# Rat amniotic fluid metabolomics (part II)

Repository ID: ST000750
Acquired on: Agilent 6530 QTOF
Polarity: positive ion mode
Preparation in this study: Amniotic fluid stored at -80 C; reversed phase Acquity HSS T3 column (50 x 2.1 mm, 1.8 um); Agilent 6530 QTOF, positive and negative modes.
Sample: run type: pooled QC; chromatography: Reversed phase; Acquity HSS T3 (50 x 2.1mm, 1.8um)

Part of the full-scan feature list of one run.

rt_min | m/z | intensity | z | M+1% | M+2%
21.98 | 542.791 | 2.3e3 | - | - | -
21.99 | 363.310 | 1.0e4 | 1 | 25 | -
21.99 | 524.275 | 8.6e3 | - | - | -
21.99 | 447.264 | 7.0e3 | 1 | 32 | -
21.99 | 201.132 | 7.0e3 | - | - | -
21.99 | 380.334 | 5.4e3 | - | - | -
22.00 | 548.276 | 7.5e3 | - | - | -
22.00 | 195.123 | 6.2e3 | 1 | 12 | -
22.00 | 306.249 | 3.7e3 | - | - | -
22.00 | 540.244 | 3.4e3 | - | - | -
22.00 | 142.028 | 2.6e3 | - | - | -
22.01 | 147.956 | 2.9e3 | - | - | -
22.01 | 382.271 | 2.2e3 | - | - | -
22.02 | 239.150 | 9.6e3 | - | - | -
22.02 | 331.226 | 3.0e3 | - | - | -
22.02 | 575.373 | 2.6e3 | 1 | 46 | -
22.02 | 463.263 | 2.2e3 | - | - | -
22.02 | 369.252 | 1.9e3 | - | - | -
22.03 | 206.632 | 4.8e3 | 2 | 45 | -
22.03 | 481.264 | 2.5e3 | - | - | -
22.03 | 445.292 | 2.1e3 | - | - | -
22.03 | 186.116 | 1.9e3 | - | - | -
22.03 | 255.232 | 1.9e3 | - | - | -
22.03 | 299.259 | 5.9e3 | - | - | -
22.03 | 335.251 | 4.9e3 | 1 | 33 | -
22.03 | 213.640 | 3.5e3 | 2 | 40 | -
22.03 | 139.983 | 2.6e3 | - | - | -
22.03 | 139.053 | 2.3e3 | - | - | -
22.03 | 279.223 | 2.3e3 | - | - | -
22.04 | 189.620 | 8.9e3 | 2 | 24 | -
22.04 | 169.106 | 6.6e3 | 2 | 19 | -
22.04 | 378.234 | 2.6e3 | - | - | -
22.04 | 396.209 | 2.5e3 | - | - | -
22.05 | 415.299 | 4.5e3 | - | - | -
22.05 | 489.318 | 3.6e3 | - | - | -
22.05 | 295.220 | 3.6e3 | - | - | -
22.05 | 375.250 | 3.3e3 | - | - | -
22.06 | 375.253 | 3.6e3 | - | - | -
22.06 | 308.624 | 2.2e3 | - | - | -
22.07 | 321.624 | 5.2e3 | - | - | -
22.07 | 372.528 | 2.7e3 | - | - | -
22.08 | 604.293 | 1.1e4 | 1 | 55 | 27
22.08 | 289.632 | 7.3e3 | - | - | -
22.08 | 333.624 | 7.0e3 | 2 | 30 | -
22.08 | 459.330 | 5.0e3 | 1 | 34 | -
22.08 | 440.773 | 4.7e3 | - | - | -
22.08 | 634.310 | 4.5e3 | 1 | 46 | -
22.08 | 558.297 | 4.4e3 | 2 | 64 | -
22.08 | 429.779 | 4.3e3 | - | - | -
22.08 | 289.680 | 4.2e3 | - | - | -
22.08 | 287.134 | 4.0e3 | - | - | -
22.08 | 626.279 | 3.2e3 | 1 | 43 | -
22.08 | 516.827 | 2.9e3 | - | - | -
22.08 | 428.772 | 2.8e3 | - | - | -
22.08 | 526.837 | 2.5e3 | - | - | -
22.08 | 594.277 | 2.5e3 | - | - | -
22.08 | 581.790 | 2.2e3 | - | - | -
22.08 | 810.979 | 1.1e4 | 2 | 90 | -
22.08 | 299.634 | 9.6e3 | 2 | 37 | -
22.08 | 582.294 | 9.2e3 | 1 | 53 | 65
22.08 | 539.404 | 9.0e3 | - | - | -
22.08 | 441.779 | 8.4e3 | 2 | 55 | -
22.08 | 560.809 | 7.8e3 | - | - | -
22.08 | 388.528 | 6.9e3 | 3 | 71 | -
22.08 | 571.303 | 6.7e3 | - | - | -
22.08 | 380.527 | 6.3e3 | 3 | 62 | -
22.08 | 299.133 | 6.2e3 | - | - | -
22.08 | 552.816 | 5.5e3 | - | - | -
22.08 | 562.806 | 5.3e3 | - | - | -
22.08 | 824.482 | 4.6e3 | - | - | -
22.08 | 538.834 | 4.4e3 | - | - | -
22.08 | 281.644 | 3.7e3 | - | - | -
22.08 | 593.295 | 3.6e3 | - | - | -
22.08 | 601.272 | 3.5e3 | - | - | -
22.08 | 618.265 | 3.4e3 | - | - | -
22.08 | 831.962 | 3.3e3 | - | - | -
22.08 | 832.961 | 3.1e3 | - | - | -
22.08 | 243.184 | 3.1e3 | - | - | -
22.08 | 320.624 | 3.0e3 | - | - | -
22.08 | 857.472 | 2.9e3 | - | - | -
22.08 | 302.632 | 2.8e3 | - | - | -
22.08 | 559.800 | 2.6e3 | - | - | -
22.08 | 652.293 | 2.3e3 | - | - | -
22.08 | 799.477 | 2.0e3 | - | - | -
22.08 | 288.137 | 2.0e3 | - | - | -
22.09 | 573.296 | 1.0e4 | 2 | 60 | -
22.09 | 539.408 | 9.5e3 | 1 | 34 | -
22.09 | 547.358 | 9.4e3 | - | - | -
22.09 | 293.645 | 8.2e3 | - | - | -
22.09 | 556.442 | 8.0e3 | 1 | 36 | -
22.09 | 846.976 | 7.1e3 | 2 | 97 | -
22.09 | 647.440 | 5.4e3 | 1 | 42 | -
22.09 | 838.480 | 4.7e3 | - | - | -
22.09 | 569.635 | 4.1e3 | - | - | -
22.09 | 570.792 | 4.1e3 | - | - | -
22.09 | 312.633 | 3.9e3 | - | - | -
22.09 | 602.269 | 3.5e3 | 1 | 48 | -
22.09 | 843.962 | 3.3e3 | - | - | -
22.09 | 565.808 | 2.2e3 | - | - | -
22.09 | 605.789 | 2.1e3 | - | - | -
22.10 | 801.958 | 6.1e3 | 2 | 83 | -
22.10 | 500.278 | 5.4e3 | 1 | 39 | -
22.10 | 555.624 | 2.8e3 | 3 | 92 | -
22.10 | 639.262 | 2.5e3 | - | - | -
22.10 | 587.303 | 2.3e3 | - | - | -
22.10 | 313.633 | 2.0e3 | - | - | -
22.11 | 258.624 | 7.1e3 | 2 | 29 | -
22.11 | 269.247 | 4.8e3 | - | - | -
22.11 | 804.936 | 4.4e3 | 2 | 89 | -
22.11 | 793.436 | 3.1e3 | - | - | -
22.11 | 583.437 | 2.7e3 | - | - | -
22.11 | 434.770 | 2.2e3 | - | - | -
22.12 | 533.270 | 1.1e4 | 2 | 56 | -
22.12 | 649.450 | 8.5e3 | 1 | 40 | -
22.12 | 62.060 | 6.4e3 | - | - | -
22.12 | 399.357 | 5.5e3 | - | - | -
22.12 | 479.188 | 5.4e3 | - | - | -
22.12 | 235.205 | 4.5e3 | - | - | -
22.12 | 432.758 | 3.6e3 | - | - | -
22.12 | 600.467 | 3.3e3 | 1 | 49 | -
22.12 | 487.325 | 3.0e3 | - | - | -
22.12 | 789.959 | 2.9e3 | 2 | 95 | -
22.12 | 667.393 | 1.9e3 | - | - | -
22.13 | 283.263 | 1.1e4 | 1 | 20 | -
22.13 | 419.278 | 6.4e3 | 1 | 32 | -
22.13 | 421.337 | 5.8e3 | 1 | 28 | -
22.13 | 624.281 | 4.7e3 | - | - | -
22.13 | 581.304 | 3.6e3 | - | - | -
22.13 | 529.297 | 2.6e3 | - | - | -
22.13 | 515.309 | 5.8e3 | - | - | -
22.13 | 297.150 | 5.4e3 | - | - | -
22.13 | 240.102 | 5.1e3 | - | - | -
22.13 | 276.634 | 4.6e3 | - | - | -
22.13 | 417.779 | 4.4e3 | 2 | 63 | -
22.13 | 586.307 | 4.0e3 | - | - | -
22.13 | 420.760 | 3.1e3 | - | - | -
22.13 | 693.475 | 2.7e3 | - | - | -
22.13 | 433.776 | 2.2e3 | - | - | -
22.13 | 297.648 | 1.9e3 | - | - | -
22.14 | 454.294 | 8.3e3 | - | - | -
22.14 | 467.245 | 7.9e3 | 1 | 32 | -
22.14 | 309.624 | 5.5e3 | - | - | -
22.14 | 333.247 | 5.3e3 | - | - | -
22.14 | 476.278 | 2.4e3 | - | - | -
22.14 | 609.341 | 2.2e3 | - | - | -
22.15 | 463.300 | 1.0e4 | 1 | 32 | -
22.15 | 508.337 | 7.2e3 | - | - | -
22.15 | 246.624 | 5.3e3 | - | - | -
22.15 | 380.252 | 4.2e3 | - | - | -
22.15 | 369.246 | 3.5e3 | - | - | -
22.15 | 273.648 | 3.1e3 | - | - | -
22.15 | 173.960 | 2.3e3 | - | - | -
22.16 | 339.224 | 1.1e4 | 1 | 27 | -
22.16 | 297.241 | 1.1e4 | 1 | 21 | -
22.16 | 374.304 | 5.0e3 | - | - | -
22.16 | 398.221 | 3.5e3 | - | - | -
22.17 | 350.302 | 5.9e3 | - | - | -
22.17 | 294.177 | 4.3e3 | - | - | -
22.17 | 319.228 | 4.3e3 | - | - | -
22.17 | 348.286 | 2.8e3 | - | - | -
22.17 | 190.627 | 2.2e3 | - | - | -
22.17 | 405.248 | 1.9e3 | - | - | -
22.17 | 383.258 | 1.9e3 | - | - | -
22.18 | 140.961 | 5.4e3 | - | - | -
22.18 | 546.359 | 5.3e3 | - | - | -
22.18 | 386.398 | 2.7e3 | - | - | -
22.18 | 156.986 | 2.6e3 | - | - | -
22.18 | 169.103 | 2.3e3 | - | - | -
22.18 | 336.251 | 2.1e3 | - | - | -
22.18 | 385.285 | 4.0e3 | 1 | 30 | -
22.18 | 310.233 | 3.0e3 | - | - | -
22.18 | 401.263 | 1.9e3 | - | - | -
22.19 | 331.226 | 5.3e3 | - | - | -
22.19 | 214.918 | 3.9e3 | - | - | -
22.19 | 499.371 | 2.8e3 | - | - | -
22.19 | 143.028 | 2.5e3 | - | - | -
22.19 | 203.053 | 2.2e3 | - | - | -
22.19 | 338.254 | 1.9e3 | - | - | -
22.20 | 595.382 | 9.4e3 | 1 | 37 | -
22.20 | 337.257 | 7.8e3 | - | - | -
22.20 | 213.639 | 5.7e3 | 2 | 34 | -
22.20 | 115.958 | 4.7e3 | - | - | -
22.20 | 144.979 | 4.4e3 | - | - | -
22.20 | 325.221 | 3.8e3 | - | - | -
22.20 | 97.970 | 3.4e3 | - | - | -
22.20 | 193.125 | 3.0e3 | - | - | -
22.20 | 207.133 | 2.5e3 | - | - | -
22.20 | 168.016 | 2.4e3 | - | - | -
22.20 | 382.258 | 2.3e3 | - | - | -
22.20 | 146.958 | 2.3e3 | - | - | -
22.20 | 306.179 | 2.1e3 | - | - | -
22.20 | 112.987 | 2.1e3 | - | - | -
22.20 | 92.475 | 2.0e3 | - | - | -
22.20 | 427.253 | 1.9e3 | - | - | -
22.21 | 639.408 | 8.5e3 | 1 | 39 | 13
22.21 | 381.243 | 7.2e3 | - | - | -
22.21 | 188.918 | 3.4e3 | - | - | -
22.21 | 367.239 | 2.9e3 | - | - | -
22.21 | 337.105 | 2.2e3 | - | - | -
22.21 | 117.959 | 1.9e3 | - | - | -
22.22 | 291.228 | 2.7e3 | - | - | -
22.22 | 161.109 | 2.1e3 | - | - | -
22.23 | 683.434 | 7.2e3 | 1 | 41 | -
22.23 | 322.246 | 2.8e3 | - | - | -
22.23 | 397.247 | 2.7e3 | - | - | -
22.23 | 727.461 | 5.4e3 | 1 | 50 | -
22.23 | 305.156 | 3.1e3 | - | - | -
22.24 | 592.336 | 1.1e4 | - | - | -
22.24 | 570.349 | 1.1e4 | - | - | -
22.24 | 578.280 | 4.4e3 | - | - | -
22.24 | 440.791 | 4.3e3 | - | - | -
22.24 | 587.313 | 4.3e3 | - | - | -
22.24 | 441.285 | 3.4e3 | - | - | -
22.24 | 416.771 | 3.3e3 | 2 | 60 | -
22.24 | 419.259 | 2.3e3 | 2 | 73 | -
22.25 | 275.634 | 1.1e4 | - | - | -
22.25 | 598.267 | 9.1e3 | 1 | 35 | 49
22.25 | 557.289 | 8.4e3 | 2 | 60 | -
22.25 | 296.148 | 6.0e3 | - | - | -
22.25 | 296.632 | 5.4e3 | - | - | -
22.25 | 536.294 | 5.2e3 | 2 | 37 | -
22.25 | 791.957 | 5.1e3 | 2 | 78 | -
22.25 | 280.172 | 5.1e3 | - | - | -
22.25 | 368.426 | 4.7e3 | - | - | -
22.25 | 771.484 | 4.7e3 | - | - | -
22.25 | 591.262 | 4.6e3 | - | - | -
22.25 | 243.184 | 4.4e3 | - | - | -
22.25 | 295.645 | 4.3e3 | - | - | -
22.25 | 544.787 | 4.0e3 | 1 | 41 | -
22.25 | 799.973 | 3.4e3 | - | - | -
22.25 | 543.776 | 3.3e3 | - | - | -
22.25 | 815.508 | 3.1e3 | 1 | 48 | -
22.25 | 534.789 | 3.1e3 | - | - | -
22.25 | 278.632 | 3.1e3 | - | - | -
22.25 | 550.292 | 3.0e3 | - | - | -
22.25 | 299.149 | 3.0e3 | - | - | -
22.25 | 553.293 | 3.0e3 | - | - | -
22.25 | 403.766 | 2.6e3 | - | - | -
22.25 | 693.407 | 2.5e3 | - | - | -
22.26 | 521.637 | 1.0e4 | 3 | 84 | -
22.26 | 599.439 | 8.4e3 | - | - | -
22.26 | 796.971 | 8.2e3 | 2 | 73 | -
22.26 | 771.965 | 7.0e3 | - | - | -
22.26 | 522.796 | 5.7e3 | - | - | -
22.26 | 772.963 | 5.6e3 | 2 | 63 | -
22.26 | 275.135 | 4.6e3 | - | - | -
22.26 | 523.799 | 4.5e3 | - | - | -
22.26 | 588.247 | 4.0e3 | - | - | -
22.26 | 535.793 | 3.4e3 | - | - | -
22.26 | 531.799 | 3.2e3 | 2 | 59 | -
22.26 | 283.633 | 3.1e3 | - | - | -
22.26 | 686.750 | 2.9e3 | - | - | -
22.26 | 318.611 | 2.8e3 | - | - | -
22.26 | 478.323 | 2.8e3 | - | - | -
22.26 | 971.603 | 2.7e3 | - | - | -
22.26 | 779.473 | 2.7e3 | - | - | -
22.26 | 859.532 | 2.2e3 | - | - | -
22.26 | 825.954 | 2.1e3 | - | - | -
22.27 | 586.309 | 1.1e4 | - | - | -
22.27 | 476.275 | 1.1e4 | 1 | 25 | -
22.27 | 775.983 | 5.8e3 | 2 | 76 | -
22.27 | 417.773 | 5.0e3 | - | - | -
22.27 | 741.953 | 5.0e3 | 2 | 69 | -
22.27 | 537.304 | 3.9e3 | - | - | -
22.27 | 539.310 | 3.6e3 | 2 | 54 | -
22.27 | 531.305 | 3.5e3 | 1 | 54 | -
22.27 | 538.298 | 2.8e3 | - | - | -
22.27 | 987.568 | 2.5e3 | - | - | -
22.27 | 240.100 | 2.2e3 | - | - | -
22.27 | 561.280 | 2.1e3 | - | - | -
22.27 | 710.925 | 2.0e3 | 2 | 86 | -
22.27 | 596.272 | 1.9e3 | - | - | -
22.28 | 277.210 | 4.5e3 | - | - | -
22.28 | 541.316 | 3.6e3 | - | - | -
22.28 | 289.643 | 3.5e3 | - | - | -
22.28 | 434.284 | 3.5e3 | - | - | -
22.28 | 787.983 | 2.2e3 | - | - | -
22.28 | 579.288 | 2.1e3 | - | - | -
22.28 | 576.281 | 9.3e3 | - | - | -
22.28 | 540.319 | 9.2e3 | 2 | 54 | -
22.28 | 480.310 | 8.1e3 | - | - | -
22.28 | 502.303 | 3.4e3 | - | - | -
22.28 | 293.655 | 2.3e3 | - | - | -
22.29 | 293.160 | 9.0e3 | - | - | -
22.29 | 381.242 | 4.4e3 | - | - | -
22.29 | 271.635 | 3.6e3 | - | - | -
22.29 | 384.197 | 3.4e3 | - | - | -
22.29 | 406.326 | 2.2e3 | - | - | -
22.29 | 331.224 | 1.9e3 | - | - | -
22.29 | 369.427 | 1.9e3 | - | - | -
22.30 | 504.310 | 5.9e3 | - | - | -
22.30 | 355.241 | 2.5e3 | - | - | -
22.31 | 299.257 | 6.5e3 | - | - | -
22.31 | 307.250 | 4.7e3 | - | - | -
22.31 | 184.112 | 2.4e3 | - | - | -
22.31 | 369.247 | 2.3e3 | - | - | -
22.31 | 413.258 | 2.2e3 | - | - | -
22.31 | 403.243 | 1.9e3 | - | - | -
22.31 | 415.280 | 1.9e3 | - | - | -
22.32 | 337.261 | 8.9e3 | - | - | -
22.32 | 505.302 | 8.5e3 | 1 | 31 | -
22.32 | 411.287 | 5.9e3 | - | - | -
22.32 | 463.269 | 3.5e3 | - | - | -
22.32 | 336.255 | 3.3e3 | - | - | -
22.32 | 408.339 | 2.9e3 | - | - | -
22.32 | 337.108 | 2.1e3 | - | - | -
22.33 | 484.382 | 5.0e3 | - | - | -
22.33 | 392.298 | 3.9e3 | - | - | -
22.33 | 214.918 | 3.9e3 | - | - | -
22.33 | 365.264 | 3.0e3 | - | - | -
22.33 | 463.762 | 2.1e3 | - | - | -
22.33 | 323.252 | 1.0e4 | 1 | 19 | -
22.33 | 592.338 | 9.6e3 | 1 | 31 | -
22.33 | 414.431 | 4.8e3 | 1 | 32 | -
22.33 | 394.275 | 4.4e3 | - | - | -
22.33 | 313.641 | 2.3e3 | - | - | -
22.33 | 146.957 | 2.2e3 | - | - | -
22.33 | 227.144 | 2.1e3 | - | - | -
22.34 | 550.290 | 4.4e3 | - | - | -
22.34 | 259.205 | 3.4e3 | - | - | -
22.35 | 329.247 | 5.4e3 | 1 | 26 | -
22.35 | 291.228 | 2.8e3 | - | - | -
22.35 | 195.636 | 2.2e3 | - | - | -
22.35 | 368.268 | 2.0e3 | - | - | -
22.36 | 397.376 | 3.0e3 | - | - | -
22.37 | 572.361 | 3.2e3 | - | - | -
22.37 | 594.353 | 3.0e3 | - | - | -
22.37 | 630.312 | 2.8e3 | 1 | 43 | -
22.37 | 535.319 | 2.4e3 | - | - | -
22.37 | 302.641 | 2.0e3 | - | - | -
22.37 | 334.245 | 1.9e3 | - | - | -
22.38 | 552.316 | 1.0e4 | 2 | 47 | -
22.38 | 550.312 | 9.7e3 | 2 | 49 | -
22.38 | 282.651 | 7.6e3 | - | - | -
22.38 | 373.869 | 6.6e3 | 3 | 57 | -
22.38 | 530.322 | 6.0e3 | - | - | -
22.38 | 504.311 | 5.2e3 | - | - | -
22.38 | 288.141 | 4.0e3 | - | - | -
22.38 | 267.168 | 3.9e3 | - | - | -
22.38 | 293.653 | 2.8e3 | - | - | -
22.38 | 624.285 | 2.7e3 | - | - | -
22.38 | 543.323 | 2.6e3 | - | - | -
22.38 | 564.312 | 2.6e3 | - | - | -
22.38 | 626.283 | 2.5e3 | - | - | -
22.38 | 532.805 | 2.4e3 | - | - | -
22.38 | 598.282 | 2.0e3 | - | - | -
22.38 | 612.324 | 1.1e4 | 1 | 36 | -
22.38 | 322.631 | 1.1e4 | 2 | 34 | -
22.38 | 602.296 | 9.6e3 | 1 | 33 | 42
22.38 | 560.310 | 8.7e3 | - | - | -
22.38 | 288.642 | 8.0e3 | - | - | -
22.38 | 606.414 | 6.6e3 | - | - | -
22.38 | 453.799 | 5.0e3 | 1 | 27 | -
22.38 | 802.000 | 4.9e3 | 2 | 100 | -
22.38 | 272.665 | 4.8e3 | - | - | -
22.38 | 596.283 | 4.2e3 | - | - | -
22.38 | 578.282 | 4.2e3 | - | - | -
22.38 | 583.303 | 3.8e3 | - | - | -
22.38 | 617.275 | 2.8e3 | - | - | -
22.38 | 331.616 | 2.6e3 | - | - | -
22.38 | 628.289 | 2.6e3 | 1 | 45 | -
22.38 | 240.102 | 2.4e3 | - | - | -
22.38 | 723.930 | 2.2e3 | 2 | 84 | -
22.38 | 556.438 | 2.0e3 | - | - | -
22.38 | 698.269 | 1.9e3 | - | - | -
22.39 | 502.291 | 1.1e4 | 1 | 34 | -
22.39 | 649.448 | 1.0e4 | 1 | 40 | -
22.39 | 446.791 | 5.6e3 | 2 | 66 | -
22.40 | 693.474 | 8.4e3 | 1 | 42 | -
22.40 | 737.499 | 5.5e3 | 1 | 43 | -
22.40 | 469.298 | 2.5e3 | - | - | -
22.40 | 431.280 | 2.0e3 | - | - | -
22.41 | 402.263 | 4.8e3 | - | - | -
22.41 | 424.271 | 4.5e3 | - | - | -
22.42 | 280.264 | 9.7e3 | - | - | -
22.42 | 277.214 | 5.3e3 | - | - | -
22.42 | 416.770 | 3.7e3 | 2 | 77 | -
22.42 | 446.286 | 3.5e3 | - | - | -
22.42 | 468.303 | 3.0e3 | - | - | -
22.42 | 159.610 | 2.3e3 | - | - | -
22.43 | 355.225 | 9.7e3 | - | - | -
22.43 | 352.219 | 8.8e3 | - | - | -
22.43 | 333.242 | 7.5e3 | 1 | 24 | -
22.43 | 176.612 | 7.1e3 | 2 | 28 | -
22.43 | 303.244 | 6.4e3 | - | - | -
22.43 | 618.355 | 6.4e3 | 1 | 39 | -
22.43 | 596.362 | 5.5e3 | - | - | -
22.43 | 413.736 | 3.2e3 | - | - | -
22.43 | 399.284 | 2.9e3 | - | - | -
22.43 | 471.302 | 2.5e3 | - | - | -
22.43 | 156.099 | 2.4e3 | - | - | -
22.43 | 322.265 | 6.6e3 | - | - | -
22.43 | 311.254 | 6.4e3 | - | - | -
22.43 | 329.243 | 4.2e3 | - | - | -
22.43 | 539.399 | 4.1e3 | - | - | -
22.43 | 415.283 | 3.8e3 | - | - | -
22.43 | 312.187 | 3.7e3 | - | - | -
22.43 | 183.577 | 3.0e3 | - | - | -
22.43 | 383.260 | 3.0e3 | - | - | -
22.43 | 579.338 | 2.8e3 | - | - | -
